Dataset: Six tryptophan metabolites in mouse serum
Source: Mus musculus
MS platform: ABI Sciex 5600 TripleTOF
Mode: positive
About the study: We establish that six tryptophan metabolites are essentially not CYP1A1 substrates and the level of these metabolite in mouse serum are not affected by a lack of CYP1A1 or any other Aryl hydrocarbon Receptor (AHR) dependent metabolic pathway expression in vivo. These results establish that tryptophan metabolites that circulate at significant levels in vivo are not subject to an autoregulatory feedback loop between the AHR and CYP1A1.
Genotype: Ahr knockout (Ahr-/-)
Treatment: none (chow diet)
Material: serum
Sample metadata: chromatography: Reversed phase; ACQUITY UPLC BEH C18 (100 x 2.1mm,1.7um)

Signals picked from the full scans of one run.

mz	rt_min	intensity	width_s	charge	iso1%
687.552	17.35	8.3e2	23	1	47
602.412	17.35	5.8e2	18	-	-
607.568	17.35	4.6e2	65	-	-
806.576	17.35	3.6e2	18	-	-
370.757	17.35	2.6e2	16	-	-
785.594	17.40	1.3e3	28	-	-
326.153	17.40	7.1e2	10	-	-
564.401	17.40	7.0e2	21	1	42
870.551	17.40	5.9e2	36	-	-
627.535	17.40	5.3e2	54	-	-
846.636	17.40	5.2e2	54	-	-
400.338	17.40	3.7e2	91	-	-
379.746	17.44	7.7e2	39	-	-
380.243	17.44	6.6e2	44	-	-
823.467	17.44	6.3e2	34	-	-
401.343	17.44	5.2e2	23	-	-
868.540	17.44	4.9e2	18	-	-
747.611	17.44	4.0e2	23	-	-
786.118	17.44	3.6e2	23	-	-
798.618	17.48	8.2e2	18	-	-
394.840	17.48	2.7e2	26	-	-
812.107	17.53	2.6e2	41	-	-
525.376	17.53	2.5e2	36	-	-
83.996	17.57	9.6e2	192	-	-
745.587	17.57	4.0e2	23	-	-
909.557	17.57	3.5e2	18	-	-
487.299	17.57	3.3e2	13	-	-
428.255	17.57	3.0e2	23	-	-
380.745	17.57	2.7e2	16	-	-
501.487	17.57	2.5e2	10	-	-
403.279	17.57	2.3e2	16	-	-
320.165	17.57	2.2e2	36	-	-
548.301	17.61	9.9e2	18	1	37
339.183	17.61	8.3e2	34	-	-
427.252	17.61	5.1e2	31	-	-
790.563	17.61	5.0e2	21	-	-
758.568	17.61	5.0e2	21	-	-
435.773	17.61	4.6e2	39	-	-
756.580	17.61	4.5e2	18	-	-
773.551	17.61	4.3e2	41	-	-
805.614	17.61	2.8e2	21	-	-
788.513	17.61	2.8e2	28	-	-
436.343	17.61	2.5e2	21	-	-
186.221	17.61	2.5e2	36	-	-
823.105	17.61	2.4e2	26	-	-
497.341	17.66	2.7e2	28	-	-
184.984	17.66	1.8e2	10	-	-
90.506	17.66	1.7e2	39	-	-
719.572	17.70	4.0e2	13	-	-
429.321	17.70	4.0e2	16	-	-
607.560	17.70	2.5e2	16	-	-
802.542	17.74	3.4e2	34	-	-
945.738	17.74	2.8e2	34	-	-
464.387	17.79	1.1e3	10	-	-
349.212	17.79	7.0e2	13	-	-
772.552	17.79	6.5e2	44	-	-
282.280	17.79	6.2e2	13	-	-
691.539	17.79	3.7e2	23	-	-
688.497	17.79	2.7e2	26	-	-
822.564	17.83	5.4e2	26	-	-
846.598	17.83	3.8e2	10	-	-
805.592	17.83	3.8e2	21	-	-
792.668	17.83	3.4e2	23	-	-
409.164	17.83	3.2e2	23	-	-
414.785	17.83	3.1e2	23	-	-
399.252	17.83	2.4e2	34	-	-
126.961	17.87	6.6e2	197	-	-
804.629	17.87	4.6e2	26	-	-
872.941	17.87	4.1e2	18	-	-
766.654	17.87	4.1e2	73	-	-
890.541	17.87	2.9e2	28	-	-
864.638	17.87	2.8e2	31	-	-
85.940	17.87	2.0e2	39	-	-
78.999	17.87	1.8e2	47	-	-
679.418	17.92	1.3e3	8	-	-
828.637	17.92	7.3e2	93	1	65
124.086	17.92	5.4e2	210	-	-
817.581	17.92	5.1e2	41	-	-
934.525	17.92	4.8e2	47	-	-
794.686	17.92	4.2e2	36	-	-
828.580	17.92	3.9e2	31	2	89
441.208	17.92	3.7e2	39	-	-
943.714	17.92	3.5e2	52	-	-
709.516	17.92	2.9e2	23	-	-
337.273	17.92	2.8e2	34	-	-
400.841	17.92	2.7e2	21	-	-
833.645	17.92	2.5e2	23	-	-
435.808	17.92	2.4e2	23	-	-
245.880	17.92	2.0e2	26	-	-
758.577	17.96	5.1e2	18	-	-
436.272	17.96	4.8e2	31	-	-
730.464	17.96	4.5e2	10	-	-
422.771	17.96	4.5e2	21	-	-
823.572	17.96	4.0e2	16	-	-
423.773	17.96	2.9e2	23	-	-
544.344	17.96	2.6e2	36	-	-
115.964	17.96	2.2e2	41	-	-
687.904	17.96	2.1e2	23	-	-
386.761	18.00	1.1e3	10	-	-
478.331	18.00	9.5e2	10	-	-
399.345	18.00	4.1e2	101	-	-
847.550	18.00	3.7e2	21	-	-
838.557	18.00	3.6e2	31	-	-
803.546	18.00	3.0e2	16	-	-
236.166	18.00	2.5e2	23	-	-
767.661	18.00	2.1e2	21	-	-
608.464	18.04	5.6e2	26	-	-
426.288	18.04	4.5e2	23	-	-
628.537	18.04	3.3e2	31	-	-
871.656	18.04	3.3e2	39	-	-
664.454	18.09	4.8e2	18	-	-
429.319	18.09	4.5e2	16	-	-
829.076	18.13	1.9e2	13	-	-
334.164	18.17	1.1e3	13	-	-
846.599	18.17	1.1e3	21	-	-
723.542	18.17	9.2e2	16	-	-
704.556	18.17	4.3e2	26	-	-
868.543	18.17	4.0e2	34	-	-
799.606	18.17	3.6e2	28	-	-
709.513	18.17	3.5e2	41	-	-
915.685	18.17	3.4e2	34	-	-
437.093	18.22	1.3e3	13	-	-
743.579	18.22	1.2e3	16	1	56
193.159	18.22	1.2e3	10	-	-
769.596	18.22	1.2e3	78	-	-
686.904	18.22	1.1e3	18	2	70
207.174	18.22	1.1e3	13	-	-
827.635	18.22	1.1e3	192	-	-
832.583	18.22	1.1e3	16	-	-
761.589	18.22	1.1e3	13	-	-
902.584	18.22	1.1e3	8	-	-
901.708	18.22	1.0e3	18	1	80
785.624	18.22	1.0e3	62	-	-
759.587	18.22	1.0e3	18	-	-
899.693	18.22	9.6e2	47	-	-
745.593	18.22	9.4e2	41	-	-
833.573	18.22	9.0e2	10	-	-
644.529	18.22	9.0e2	10	-	-
171.138	18.22	8.8e2	13	-	-
183.138	18.22	8.6e2	10	-	-
199.169	18.22	8.6e2	13	-	-
125.132	18.22	8.4e2	10	-	-
394.339	18.22	8.4e2	10	-	-
844.610	18.22	8.3e2	16	1	69
628.432	18.22	8.3e2	16	-	-
810.040	18.22	7.7e2	16	-	-
445.368	18.22	7.5e2	23	-	-
250.178	18.22	7.4e2	23	-	-
165.128	18.22	7.2e2	10	-	-
169.122	18.22	7.1e2	10	-	-
746.573	18.22	6.8e2	41	-	-
829.653	18.22	6.6e2	16	-	-
266.173	18.22	6.5e2	16	-	-
615.498	18.22	6.5e2	52	-	-
111.116	18.22	6.4e2	10	-	-
663.452	18.22	6.2e2	52	-	-
157.122	18.22	6.2e2	13	-	-
842.595	18.22	6.0e2	18	-	-
603.533	18.22	5.8e2	65	-	-
856.568	18.22	5.7e2	39	-	-
568.339	18.22	5.5e2	16	-	-
221.190	18.22	5.4e2	13	-	-
522.357	18.22	5.2e2	31	-	-
189.164	18.22	5.2e2	10	-	-
367.334	18.22	4.6e2	18	-	-
853.563	18.22	4.4e2	16	-	-
613.480	18.22	4.2e2	39	-	-
421.234	18.22	4.2e2	47	-	-
604.540	18.22	4.2e2	41	-	-
727.540	18.22	4.0e2	23	-	-
811.668	18.26	1.3e3	18	-	-
413.267	18.26	1.0e3	16	-	-
352.168	18.26	9.7e2	18	-	-
760.585	18.26	9.1e2	41	-	-
844.621	18.26	9.0e2	18	1	64
846.556	18.26	8.6e2	13	-	-
729.559	18.26	7.8e2	18	-	-
814.567	18.26	7.6e2	21	-	-
335.127	18.26	7.5e2	21	-	-
469.185	18.26	7.1e2	26	-	-
363.164	18.26	7.1e2	13	-	-
747.572	18.26	6.8e2	26	-	-
686.442	18.26	6.5e2	16	-	-
746.612	18.26	5.9e2	18	-	-
820.883	18.26	5.3e2	23	-	-
391.836	18.26	5.3e2	36	-	-
369.351	18.26	4.8e2	47	-	-
617.511	18.26	4.6e2	18	-	-
421.276	18.26	4.2e2	18	-	-
781.590	18.30	1.1e3	23	-	-
685.436	18.30	7.5e2	21	-	-
941.703	18.30	6.4e2	34	-	-
756.589	18.30	6.2e2	39	-	-
843.588	18.30	5.6e2	26	-	-
361.275	18.30	3.1e2	101	-	-
829.624	18.35	3.9e2	16	-	-
637.479	18.35	3.1e2	104	-	-
357.299	18.39	8.7e2	10	-	-
385.835	18.39	8.6e2	57	-	-
383.330	18.39	6.7e2	26	-	-
384.335	18.39	4.7e2	21	-	-
501.376	18.43	1.1e3	34	1	35
391.334	18.43	8.5e2	179	-	-
496.422	18.43	6.0e2	18	-	-
323.259	18.43	5.6e2	13	-	-
369.298	18.43	5.4e2	16	-	-
69.993	18.43	3.1e2	49	-	-
607.565	18.43	3.0e2	41	-	-
838.561	18.43	2.8e2	18	-	-
128.961	18.43	2.0e2	23	-	-
398.843	18.48	1.1e3	109	-	-
413.323	18.48	9.7e2	28	1	24
452.394	18.48	4.7e2	28	-	-
429.320	18.48	3.5e2	13	-	-
829.573	18.48	3.2e2	18	-	-
143.959	18.48	3.0e2	57	-	-
421.776	18.48	2.6e2	16	-	-
817.084	18.48	2.4e2	18	-	-
480.426	18.48	2.2e2	16	-	-
772.544	18.48	2.0e2	23	-	-
100.956	18.48	2.0e2	57	-	-
434.303	18.48	2.0e2	28	-	-
115.963	18.48	1.9e2	26	-	-
485.240	18.48	1.8e2	18	-	-
700.454	18.52	8.0e2	13	-	-
532.353	18.52	4.3e2	16	-	-
436.306	18.52	4.2e2	52	-	-
487.360	18.52	3.3e2	39	-	-
719.572	18.52	2.8e2	47	-	-
478.329	18.52	2.8e2	36	-	-
909.545	18.52	2.7e2	16	-	-
740.643	18.52	2.5e2	16	-	-
378.326	18.52	2.4e2	21	-	-
409.278	18.52	2.2e2	13	-	-
158.961	18.52	1.9e2	16	-	-
806.565	18.52	1.9e2	31	-	-
337.275	18.52	1.7e2	16	-	-
53.013	18.52	1.4e2	16	-	-
927.725	18.56	4.9e2	47	-	-
532.358	18.56	4.1e2	26	-	-
870.548	18.56	3.5e2	34	-	-
854.556	18.56	3.3e2	47	-	-
467.372	18.56	3.2e2	47	-	-
759.569	18.56	3.1e2	16	-	-
808.702	18.56	2.8e2	16	-	-
766.615	18.56	2.3e2	13	-	-
434.772	18.61	6.3e2	49	2	63
304.666	18.61	3.6e2	10	-	-
805.601	18.61	2.4e2	16	-	-
408.774	18.61	2.2e2	16	-	-
544.339	18.61	1.9e2	18	-	-
545.401	18.65	4.7e2	23	-	-
878.586	18.65	2.7e2	39	-	-
338.342	18.65	2.1e2	34	-	-
99.968	18.65	1.5e2	13	-	-
423.272	18.69	3.4e2	41	-	-
363.182	18.69	3.0e2	41	-	-
427.281	18.69	1.7e2	23	-	-
825.621	18.74	1.0e3	52	-	-
407.346	18.74	9.6e2	88	2	57
779.571	18.74	9.4e2	26	-	-
794.685	18.74	4.8e2	26	1	72
435.772	18.74	4.5e2	34	-	-
435.366	18.74	3.8e2	21	-	-
98.961	18.74	3.8e2	49	-	-
935.529	18.74	3.3e2	41	-	-
320.164	18.74	3.1e2	28	-	-
864.640	18.74	3.0e2	16	-	-
394.842	18.74	2.4e2	39	-	-
628.538	18.74	2.4e2	31	-	-
747.608	18.74	2.3e2	16	-	-
85.940	18.74	2.2e2	39	-	-
97.999	18.74	1.9e2	34	-	-
533.360	18.74	1.8e2	21	-	-
125.963	18.74	1.4e2	23	-	-
708.512	18.78	7.3e2	34	-	-
758.569	18.78	7.2e2	67	-	-
339.183	18.78	7.0e2	26	-	-
816.582	18.78	6.5e2	8	-	-
849.626	18.78	5.7e2	21	1	58
577.518	18.78	5.4e2	168	-	-
673.523	18.78	4.6e2	36	-	-
594.483	18.78	3.6e2	13	-	-
809.589	18.78	3.5e2	28	-	-
243.884	18.78	3.4e2	54	-	-
800.559	18.78	3.3e2	31	-	-
341.305	18.78	2.9e2	65	-	-
740.635	18.78	2.4e2	36	-	-
90.506	18.78	2.1e2	52	-	-
885.549	18.78	1.9e2	28	-	-
138.978	18.78	1.7e2	67	-	-
136.111	18.78	1.6e2	36	-	-
776.606	18.82	6.3e2	34	-	-
435.305	18.82	5.5e2	73	2	61
757.593	18.82	4.3e2	39	-	-
817.610	18.82	4.2e2	13	-	-
782.597	18.82	4.1e2	23	-	-
812.106	18.82	2.9e2	41	-	-
414.784	18.82	2.5e2	16	-	-
439.343	18.82	2.5e2	28	-	-
195.101	18.82	2.4e2	57	-	-
665.510	18.82	2.3e2	21	-	-
433.776	18.82	2.2e2	23	-	-
392.337	18.82	2.0e2	26	-	-
184.986	18.82	1.9e2	31	-	-
367.335	18.82	1.9e2	34	-	-
664.457	18.86	1.0e3	18	1	35
934.525	18.86	5.6e2	41	-	-
868.543	18.86	4.5e2	18	-	-
779.539	18.86	4.1e2	41	1	75
896.571	18.86	4.0e2	13	-	-
969.735	18.86	3.9e2	26	-	-
436.273	18.86	3.4e2	23	-	-
430.273	18.86	3.2e2	21	-	-
942.711	18.86	3.1e2	47	-	-
900.699	18.86	3.0e2	34	-	-
844.535	18.86	2.9e2	23	-	-
846.558	18.86	2.8e2	23	-	-
913.675	18.86	2.6e2	18	-	-
890.540	18.86	2.2e2	21	-	-
915.683	18.86	2.1e2	31	-	-
798.590	18.86	2.1e2	18	-	-
78.998	18.86	2.0e2	57	-	-
819.597	18.91	4.9e2	26	1	71
783.589	18.91	3.3e2	31	-	-
647.559	18.91	2.7e2	26	-	-
378.324	18.91	2.5e2	26	-	-
892.543	18.91	2.4e2	28	-	-
823.105	18.91	2.3e2	26	-	-
366.139	18.95	3.9e2	13	-	-
386.338	18.95	3.8e2	28	-	-
830.557	18.95	2.5e2	21	-	-
726.472	18.95	2.4e2	26	-	-
723.536	18.95	2.0e2	28	-	-
432.237	18.95	1.9e2	21	-	-
413.786	18.99	1.2e3	47	-	-
425.785	18.99	9.9e2	83	2	52
265.252	18.99	7.0e2	10	-	-
836.668	18.99	6.4e2	36	-	-
746.594	18.99	6.3e2	8	-	-
797.768	18.99	2.9e2	18	-	-
806.572	18.99	2.9e2	10	-	-
865.641	18.99	2.6e2	26	-	-
198.127	18.99	2.3e2	10	-	-
405.798	18.99	2.3e2	39	-	-
485.238	18.99	2.0e2	21	-	-
847.549	18.99	1.9e2	16	-	-
844.619	18.99	1.9e2	26	-	-
337.274	18.99	1.5e2	21	-	-
795.614	19.04	4.3e2	28	-	-
401.343	19.04	4.1e2	23	-	-
600.398	19.04	4.1e2	13	-	-
687.494	19.04	3.2e2	47	-	-
385.277	19.04	2.7e2	16	-	-
617.513	19.04	2.3e2	36	-	-
829.566	19.04	1.7e2	10	-	-
822.601	19.08	1.0e3	36	-	-
687.499	19.08	3.4e2	18	-	-
943.721	19.08	3.0e2	39	-	-
185.115	19.08	2.5e2	31	-	-
855.642	19.08	2.2e2	18	-	-
408.350	19.08	2.2e2	18	-	-
575.504	19.08	1.8e2	23	-	-
643.285	19.12	1.3e3	26	1	45
251.236	19.12	1.0e3	10	-	-
704.486	19.12	9.6e2	16	1	61
414.287	19.12	6.2e2	153	-	-
846.598	19.12	5.6e2	18	-	-
623.314	19.12	4.7e2	13	-	-
868.557	19.12	3.9e2	18	-	-
830.650	19.12	3.8e2	26	-	-
532.353	19.12	3.6e2	18	-	-
926.709	19.12	3.5e2	13	-	-
426.784	19.12	3.2e2	23	-	-
945.733	19.12	2.7e2	21	-	-
342.778	19.12	2.2e2	23	-	-
727.470	19.12	2.1e2	10	-	-
261.131	19.12	1.6e2	21	-	-
704.559	19.12	1.5e2	21	-	-
621.303	19.17	1.0e3	36	1	47
426.320	19.17	3.3e2	26	-	-
583.324	19.17	2.9e2	21	-	-
520.337	19.17	2.8e2	10	-	-
217.105	19.17	2.8e2	62	-	-
173.078	19.17	2.2e2	47	-	-
340.171	19.17	2.1e2	10	-	-
339.116	19.17	2.0e2	23	-	-
149.023	19.17	1.8e2	28	-	-
236.163	19.17	1.3e2	18	-	-
184.885	19.17	1.3e2	28	-	-
60.044	19.21	4.6e2	218	-	-
330.128	19.21	1.7e2	26	-	-
579.292	19.21	1.6e2	18	-	-
103.956	19.25	1.6e2	10	-	-
55.009	19.30	1.8e2	44	-	-
144.981	19.30	1.2e2	13	-	-
158.002	19.30	1.1e2	28	-	-
105.954	19.30	8.2e1	16	-	-
215.092	19.38	1.0e2	16	-	-
80.048	19.38	6.3e1	13	-	-
